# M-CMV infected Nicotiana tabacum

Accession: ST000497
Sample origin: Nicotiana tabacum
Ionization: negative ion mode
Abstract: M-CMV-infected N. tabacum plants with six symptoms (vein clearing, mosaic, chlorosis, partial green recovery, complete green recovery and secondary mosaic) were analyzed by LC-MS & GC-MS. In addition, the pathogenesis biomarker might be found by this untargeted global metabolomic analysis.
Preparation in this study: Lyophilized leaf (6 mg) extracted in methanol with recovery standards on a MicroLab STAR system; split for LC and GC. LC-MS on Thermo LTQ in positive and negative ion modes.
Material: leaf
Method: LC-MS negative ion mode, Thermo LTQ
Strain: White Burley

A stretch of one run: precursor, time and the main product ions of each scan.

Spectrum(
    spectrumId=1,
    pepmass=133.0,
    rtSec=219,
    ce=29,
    peaks={114.9: 1, 132.9: 100}
)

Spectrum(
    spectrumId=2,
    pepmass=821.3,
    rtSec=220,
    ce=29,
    peaks={666.3: 4, 698.4: 100, 789.2: 8, 803.4: 6}
)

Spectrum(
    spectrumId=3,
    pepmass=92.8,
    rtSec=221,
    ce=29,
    peaks={91.9: 17, 92.8: 100}
)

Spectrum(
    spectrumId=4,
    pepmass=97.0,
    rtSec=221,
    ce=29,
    peaks={52.7: 3, 96.8: 100}
)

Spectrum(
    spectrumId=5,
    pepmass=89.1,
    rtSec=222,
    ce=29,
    peaks={87.9: 11, 88.8: 100}
)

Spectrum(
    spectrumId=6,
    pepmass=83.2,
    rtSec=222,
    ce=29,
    peaks={82.8: 100}
)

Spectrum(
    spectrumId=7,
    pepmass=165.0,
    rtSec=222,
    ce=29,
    peaks={73.9: 13, 74.9: 12, 86.8: 9, 92.7: 10, 100.9: 9, 101.8: 11, 120.8: 24, 132.9: 15, 136.2: 22, 136.9: 44, 146.9: 100, 147.9: 10, 148.8: 23, 164.9: 15}
)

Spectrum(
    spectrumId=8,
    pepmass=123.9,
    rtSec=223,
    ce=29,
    peaks={61.6: 100, 79.2: 26, 79.8: 81, 91.0: 8, 92.9: 3, 104.9: 2, 123.8: 89}
)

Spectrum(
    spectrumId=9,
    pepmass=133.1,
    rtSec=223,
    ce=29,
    peaks={100.9: 1, 114.8: 1, 132.9: 100}
)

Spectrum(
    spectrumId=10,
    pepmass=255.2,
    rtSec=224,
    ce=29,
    peaks={185.0: 8, 193.0: 9, 209.1: 6, 211.1: 57, 212.1: 12, 224.9: 9, 226.0: 24, 231.9: 7, 235.9: 23, 237.0: 42, 238.2: 20, 239.4: 13, 244.8: 19, 255.3: 100}
)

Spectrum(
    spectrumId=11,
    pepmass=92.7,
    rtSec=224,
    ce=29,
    peaks={73.0: 1, 92.8: 100}
)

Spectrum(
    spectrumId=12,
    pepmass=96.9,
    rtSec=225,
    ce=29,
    peaks={51.9: 1, 52.7: 3, 96.7: 100}
)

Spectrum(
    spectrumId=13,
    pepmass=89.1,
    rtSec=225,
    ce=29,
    peaks={87.9: 16, 88.8: 100}
)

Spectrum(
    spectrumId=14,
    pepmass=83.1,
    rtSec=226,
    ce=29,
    peaks={81.8: 8, 82.8: 100}
)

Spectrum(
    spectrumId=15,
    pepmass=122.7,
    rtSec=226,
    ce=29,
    peaks={59.8: 2, 77.9: 3, 90.6: 5, 93.9: 1, 96.9: 1, 103.8: 1, 104.9: 1, 122.9: 100}
)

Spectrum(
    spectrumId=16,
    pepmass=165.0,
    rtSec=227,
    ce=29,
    peaks={73.7: 19, 74.8: 13, 75.8: 12, 92.9: 15, 101.0: 10, 101.9: 17, 120.9: 26, 132.8: 22, 135.8: 17, 137.0: 79, 147.0: 100, 148.0: 15, 148.9: 22, 165.0: 21}
)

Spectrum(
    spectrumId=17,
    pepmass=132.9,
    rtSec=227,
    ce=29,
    peaks={114.9: 1, 132.9: 100}
)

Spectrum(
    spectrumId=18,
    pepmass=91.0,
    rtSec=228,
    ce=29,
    peaks={89.7: 21, 90.7: 100}
)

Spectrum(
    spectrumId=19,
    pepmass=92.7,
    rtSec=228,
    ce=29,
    peaks={91.8: 15, 92.9: 100}
)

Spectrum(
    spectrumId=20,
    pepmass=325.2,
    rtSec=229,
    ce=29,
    peaks={263.2: 58, 264.1: 11, 279.1: 27, 280.2: 4, 289.2: 9, 290.1: 2, 307.1: 100, 308.2: 18}
)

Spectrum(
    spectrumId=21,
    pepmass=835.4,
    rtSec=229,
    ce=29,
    peaks={712.3: 2, 771.4: 20, 772.4: 7, 803.5: 100, 804.4: 26}
)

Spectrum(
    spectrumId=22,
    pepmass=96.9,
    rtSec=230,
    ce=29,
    peaks={52.7: 4, 78.9: 1, 96.7: 100}
)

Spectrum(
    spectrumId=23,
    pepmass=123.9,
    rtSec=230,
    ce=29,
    peaks={59.6: 4, 61.7: 100, 79.6: 80, 90.9: 11, 92.7: 4, 123.8: 84}
)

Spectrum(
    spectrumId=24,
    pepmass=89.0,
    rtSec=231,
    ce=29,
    peaks={87.8: 18, 88.8: 100}
)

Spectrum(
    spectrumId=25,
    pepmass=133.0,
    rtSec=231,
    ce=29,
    peaks={100.9: 1, 114.8: 1, 133.0: 100}
)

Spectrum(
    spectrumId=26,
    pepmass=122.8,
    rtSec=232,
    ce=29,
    peaks={58.6: 2, 77.8: 3, 90.8: 5, 92.8: 1, 93.9: 1, 104.0: 2, 105.0: 1, 122.8: 100}
)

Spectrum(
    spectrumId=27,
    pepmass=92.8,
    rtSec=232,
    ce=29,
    peaks={73.1: 1, 92.8: 100}
)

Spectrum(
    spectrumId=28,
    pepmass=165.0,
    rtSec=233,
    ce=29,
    peaks={60.8: 8, 73.7: 16, 74.8: 12, 100.9: 15, 101.8: 10, 118.8: 8, 120.9: 23, 133.0: 17, 136.0: 16, 136.9: 55, 147.0: 100, 147.9: 8, 148.9: 17, 165.0: 18}
)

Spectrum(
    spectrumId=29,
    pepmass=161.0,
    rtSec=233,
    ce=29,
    peaks={58.8: 9, 72.9: 20, 88.8: 13, 96.8: 17, 100.9: 16, 112.9: 16, 114.9: 14, 116.3: 39, 116.9: 100, 130.9: 25, 132.2: 10, 132.8: 50, 142.9: 16, 160.7: 21}
)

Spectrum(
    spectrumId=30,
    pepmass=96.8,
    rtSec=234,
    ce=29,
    peaks={52.7: 3, 96.6: 100}
)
